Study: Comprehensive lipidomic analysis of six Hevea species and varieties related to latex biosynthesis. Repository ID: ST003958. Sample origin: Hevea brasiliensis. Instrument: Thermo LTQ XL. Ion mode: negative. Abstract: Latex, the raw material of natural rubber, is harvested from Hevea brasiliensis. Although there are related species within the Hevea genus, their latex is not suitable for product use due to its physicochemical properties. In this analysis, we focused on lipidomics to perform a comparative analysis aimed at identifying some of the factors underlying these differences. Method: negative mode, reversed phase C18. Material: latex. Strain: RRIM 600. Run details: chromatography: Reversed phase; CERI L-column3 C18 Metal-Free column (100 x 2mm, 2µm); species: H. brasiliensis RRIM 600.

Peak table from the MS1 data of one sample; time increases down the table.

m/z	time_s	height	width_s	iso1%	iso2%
697.5	868	3.8e3	12	-	-
881.2	868	2.0e3	26	-	-
662.5	869	1.3e4	13	28	-
545.2	869	1.9e3	17	-	-
713.2	872	2.2e4	14	-	-
204.0	877	1.2e3	13	-	-
543.1	881	5.8e3	124	-	-
715.2	881	3.5e3	102	-	-
638.2	881	2.1e3	32	-	-
1262.7	886	2.2e3	36	-	-
961.6	893	1.4e4	15	63	-
915.6	893	1.2e4	12	52	-
621.4	893	1.2e4	12	38	-
951.6	893	8.3e3	12	48	-
611.4	893	6.6e3	12	-	-
978.6	893	6.5e3	12	-	-
789.2	893	5.5e3	47	-	-
805.2	897	2.2e3	30	-	-
250.2	901	2.5e3	18	-	-
501.1	902	1.2e4	37	-	-
249.1	905	1.6e4	120	-	-
881.2	905	2.8e3	22	-	-
250.2	913	3.0e3	26	-	-
685.2	921	5.0e3	227	-	-
425.1	921	4.0e3	14	-	-
485.3	924	4.5e3	25	-	-
249.1	926	1.5e4	29	-	-
642.1	936	3.3e3	77	-	-
485.3	939	4.2e3	69	-	-
517.1	941	2.3e3	41	-	-
425.1	942	4.7e3	45	-	-
250.1	945	3.6e3	21	-	-
729.2	948	2.5e3	16	-	-
249.1	949	1.5e4	13	-	-
503.1	954	1.9e3	17	-	-
694.5	959	4.4e3	16	-	-
693.4	966	7.6e3	18	-	-
1122.3	966	3.3e3	74	-	-
742.6	967	2.4e3	16	-	-
543.1	969	5.1e3	14	-	-
